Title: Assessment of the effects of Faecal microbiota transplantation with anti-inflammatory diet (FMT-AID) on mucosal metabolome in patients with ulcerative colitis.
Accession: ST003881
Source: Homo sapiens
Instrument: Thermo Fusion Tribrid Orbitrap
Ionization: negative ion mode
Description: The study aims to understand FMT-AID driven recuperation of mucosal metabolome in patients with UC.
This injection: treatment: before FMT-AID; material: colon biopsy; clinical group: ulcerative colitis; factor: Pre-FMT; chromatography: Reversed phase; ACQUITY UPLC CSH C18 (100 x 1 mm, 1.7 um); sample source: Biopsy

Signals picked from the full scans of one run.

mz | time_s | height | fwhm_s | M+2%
104.9288 | 539 | 8.4e3 | 14 | -
526.8492 | 539 | 8.2e3 | 12 | -
265.1480 | 541 | 1.2e5 | 21 | -
665.3885 | 541 | 4.2e4 | 5 | -
384.9355 | 541 | 4.0e4 | 45 | -
166.0509 | 541 | 3.1e4 | 18 | -
231.0516 | 541 | 2.9e4 | 98 | -
287.1502 | 541 | 2.8e4 | 12 | -
198.9316 | 541 | 2.5e4 | 100 | -
189.9315 | 541 | 2.5e4 | 125 | -
213.1133 | 541 | 2.2e4 | 16 | -
213.0153 | 541 | 2.0e4 | 48 | -
183.1026 | 541 | 1.6e4 | 23 | -
330.8993 | 541 | 1.4e4 | 48 | -
114.9897 | 541 | 1.3e4 | 391 | -
260.9023 | 541 | 1.3e4 | 77 | -
299.1866 | 541 | 9.2e3 | 11 | -
324.8824 | 541 | 9.1e3 | 36 | -
301.2023 | 541 | 9.0e3 | 12 | -
208.9215 | 541 | 9.0e3 | 48 | -
420.9068 | 541 | 8.1e3 | 27 | -
316.9480 | 543 | 9.8e4 | 50 | -
483.2350 | 543 | 9.3e4 | 12 | -
395.1825 | 543 | 9.0e4 | 7 | -
253.1083 | 543 | 6.6e4 | 7 | -
209.0820 | 543 | 3.4e4 | 7 | -
299.0311 | 543 | 2.9e4 | 23 | -
514.8935 | 543 | 2.1e4 | 46 | -
299.9193 | 543 | 1.6e4 | 96 | -
582.8811 | 543 | 1.1e4 | 41 | -
328.0828 | 543 | 1.0e4 | 16 | -
365.1972 | 543 | 1.0e4 | 21 | -
520.9104 | 543 | 1.0e4 | 39 | -
160.0696 | 543 | 8.6e3 | 11 | -
334.9066 | 543 | 7.5e3 | 30 | -
260.9164 | 544 | 4.2e4 | 55 | -
640.2914 | 544 | 3.1e4 | 7 | -
269.0457 | 544 | 2.9e4 | 7 | -
257.0491 | 544 | 2.5e4 | 59 | -
283.1553 | 544 | 2.1e4 | 14 | -
326.9035 | 544 | 2.0e4 | 91 | -
469.2459 | 544 | 2.0e4 | 7 | -
413.2546 | 544 | 1.6e4 | 16 | -
232.9148 | 544 | 1.5e4 | 57 | -
527.2509 | 544 | 1.4e4 | 14 | -
565.3233 | 544 | 1.3e4 | 9 | -
458.8618 | 544 | 1.3e4 | 43 | -
255.1603 | 544 | 1.2e4 | 25 | -
464.8786 | 544 | 1.1e4 | 37 | -
653.3396 | 544 | 9.9e3 | 11 | -
159.9792 | 544 | 7.7e3 | 37 | -
427.1070 | 544 | 7.3e3 | 11 | -
407.2055 | 546 | 5.8e4 | 7 | -
417.2133 | 546 | 2.8e4 | 9 | -
381.2284 | 546 | 2.7e4 | 12 | -
432.2427 | 546 | 2.4e4 | 11 | -
238.9318 | 546 | 2.0e4 | 45 | -
430.2271 | 546 | 1.1e4 | 9 | -
259.9338 | 546 | 9.8e3 | 46 | -
373.1329 | 546 | 9.6e3 | 37 | -
439.0707 | 546 | 9.2e3 | 20 | -
164.0716 | 546 | 8.8e3 | 16 | -
192.9288 | 548 | 1.1e5 | 160 | -
169.0869 | 548 | 8.1e4 | 18 | -
325.1660 | 548 | 6.2e4 | 13 | -
102.9566 | 548 | 5.7e4 | 61 | -
91.0128 | 548 | 3.6e4 | 16 | -
237.1121 | 548 | 1.6e4 | 11 | -
143.0712 | 548 | 1.6e4 | 196 | -
281.1760 | 548 | 1.3e4 | 7 | -
175.0783 | 548 | 9.0e3 | 16 | -
158.9784 | 550 | 5.9e4 | 160 | -
173.1183 | 550 | 4.3e4 | 9 | -
328.9039 | 550 | 3.4e4 | 52 | -
491.2863 | 550 | 2.6e4 | 11 | -
387.2390 | 550 | 2.5e4 | 7 | -
185.0383 | 550 | 1.9e4 | 66 | -
267.0876 | 550 | 1.8e4 | 9 | -
357.1920 | 550 | 1.5e4 | 7 | -
364.9974 | 550 | 1.5e4 | 69 | -
255.0727 | 550 | 1.4e4 | 7 | -
162.9823 | 550 | 1.4e4 | 114 | -
300.9023 | 550 | 1.3e4 | 53 | -
398.8868 | 550 | 1.0e4 | 27 | -
485.2218 | 550 | 1.0e4 | 41 | -
397.1692 | 550 | 9.8e3 | 32 | -
362.9410 | 550 | 8.3e3 | 12 | -
266.9192 | 550 | 7.5e3 | 34 | -
237.1135 | 552 | 5.0e4 | 7 | -
90.9940 | 552 | 4.1e4 | 45 | -
371.2440 | 552 | 4.0e4 | 14 | -
241.1447 | 552 | 3.8e4 | 18 | -
625.2616 | 552 | 3.3e4 | 9 | -
211.1340 | 552 | 2.5e4 | 7 | -
199.1340 | 552 | 2.5e4 | 9 | -
112.9722 | 552 | 1.0e4 | 158 | -
357.0934 | 553 | 4.2e4 | 7 | -
225.1497 | 553 | 3.3e4 | 9 | -
317.1971 | 553 | 2.9e4 | 7 | -
357.0619 | 553 | 2.4e4 | 7 | -
109.0293 | 553 | 8.3e3 | 21 | -
523.2351 | 555 | 9.9e4 | 9 | -
289.1059 | 555 | 5.4e4 | 7 | -
227.1290 | 555 | 5.0e4 | 11 | -
563.1605 | 555 | 4.3e4 | 9 | -
91.0057 | 555 | 3.2e4 | 13 | -
294.1712 | 555 | 2.7e4 | 7 | -
437.2159 | 557 | 9.5e4 | 11 | -
345.2284 | 557 | 9.3e4 | 7 | -
431.2288 | 557 | 4.5e4 | 9 | -
172.9579 | 557 | 2.1e4 | 52 | -
435.2001 | 557 | 2.0e4 | 11 | -
297.1347 | 557 | 1.9e4 | 7 | -
221.1184 | 557 | 1.6e4 | 18 | -
505.2037 | 557 | 1.5e4 | 20 | -
279.1240 | 557 | 1.5e4 | 7 | -
389.1741 | 557 | 1.5e4 | 14 | -
271.1553 | 557 | 1.4e4 | 48 | -
380.2212 | 559 | 7.7e4 | 7 | -
272.1869 | 559 | 6.4e4 | 9 | -
451.2314 | 559 | 5.8e4 | 11 | -
407.2400 | 559 | 4.0e4 | 7 | -
209.1547 | 559 | 3.8e4 | 7 | -
294.1842 | 559 | 3.7e4 | 7 | -
429.2495 | 559 | 3.2e4 | 12 | -
405.2050 | 559 | 2.8e4 | 12 | -
301.1658 | 559 | 1.8e4 | 9 | -
403.2701 | 559 | 1.5e4 | 9 | -
279.1604 | 559 | 1.4e4 | 7 | -
415.2338 | 559 | 1.3e4 | 7 | -
188.9515 | 559 | 1.1e4 | 7 | -
177.0920 | 561 | 4.6e4 | 11 | -
189.1285 | 561 | 2.7e4 | 9 | -
235.0977 | 561 | 2.1e4 | 27 | -
255.1603 | 561 | 1.3e4 | 9 | -
509.2192 | 561 | 1.1e4 | 11 | -
432.2240 | 561 | 1.0e4 | 7 | -
180.0666 | 561 | 9.7e3 | 9 | -
155.0713 | 561 | 9.1e3 | 7 | -
173.1183 | 562 | 1.1e5 | 9 | -
483.1693 | 562 | 9.4e4 | 7 | -
269.1396 | 562 | 7.9e4 | 11 | -
487.1926 | 562 | 7.4e4 | 7 | -
658.1729 | 562 | 5.7e4 | 7 | -
682.1501 | 562 | 4.3e4 | 7 | -
632.1731 | 562 | 3.9e4 | 7 | -
728.1559 | 562 | 3.7e4 | 7 | -
209.0820 | 562 | 3.0e4 | 9 | -
324.2182 | 562 | 2.9e4 | 7 | -
397.2205 | 562 | 1.8e4 | 12 | -
469.1539 | 562 | 1.4e4 | 11 | -
238.0722 | 562 | 1.2e4 | 11 | -
297.1709 | 562 | 1.0e4 | 21 | -
233.1184 | 564 | 5.3e4 | 9 | -
416.2292 | 564 | 2.9e4 | 7 | -
411.2389 | 564 | 2.3e4 | 9 | -
453.1227 | 564 | 1.9e4 | 78 | -
392.2293 | 564 | 1.2e4 | 11 | -
421.2212 | 566 | 8.7e4 | 7 | -
327.2178 | 566 | 7.7e4 | 12 | -
389.2103 | 566 | 4.0e4 | 7 | -
335.2230 | 566 | 3.6e4 | 7 | -
467.2398 | 566 | 3.2e4 | 7 | -
195.1027 | 566 | 2.8e4 | 7 | -
307.1552 | 566 | 1.6e4 | 7 | -
239.0598 | 566 | 1.5e4 | 20 | -
101.9413 | 566 | 9.3e3 | 12 | -
227.0481 | 568 | 1.1e5 | 9 | -
355.2491 | 568 | 5.8e4 | 7 | -
420.1568 | 568 | 5.7e4 | 7 | -
229.0452 | 568 | 4.2e4 | 7 | -
293.1797 | 568 | 3.5e4 | 34 | -
223.1340 | 568 | 3.2e4 | 11 | -
185.1183 | 568 | 3.1e4 | 11 | -
420.2251 | 568 | 2.2e4 | 7 | -
267.1603 | 568 | 2.2e4 | 13 | -
353.1976 | 568 | 2.1e4 | 18 | -
452.9230 | 568 | 1.3e4 | 23 | -
785.4744 | 570 | 1.2e5 | 7 | 25
256.1920 | 570 | 1.0e5 | 7 | -
280.0617 | 570 | 9.1e4 | 11 | -
191.1077 | 570 | 7.4e4 | 9 | -
187.1339 | 570 | 7.3e4 | 9 | -
464.2767 | 570 | 6.6e4 | 9 | -
394.2965 | 570 | 6.1e4 | 7 | -
269.0781 | 570 | 5.0e4 | 14 | -
504.2020 | 570 | 3.3e4 | 9 | -
384.9356 | 570 | 2.8e4 | 23 | -
105.0623 | 570 | 2.6e4 | 7 | -
116.9308 | 570 | 9.4e3 | 7 | -
686.4213 | 571 | 6.9e4 | 9 | -
700.4370 | 571 | 6.0e4 | 9 | -
331.1917 | 571 | 4.4e4 | 12 | -
509.2994 | 571 | 3.3e4 | 11 | -
714.4529 | 571 | 3.2e4 | 9 | -
672.4057 | 571 | 2.8e4 | 9 | -
215.1653 | 571 | 2.3e4 | 9 | -
640.4003 | 571 | 2.1e4 | 9 | -
462.2611 | 571 | 1.5e4 | 7 | -
330.8992 | 571 | 1.0e4 | 18 | -
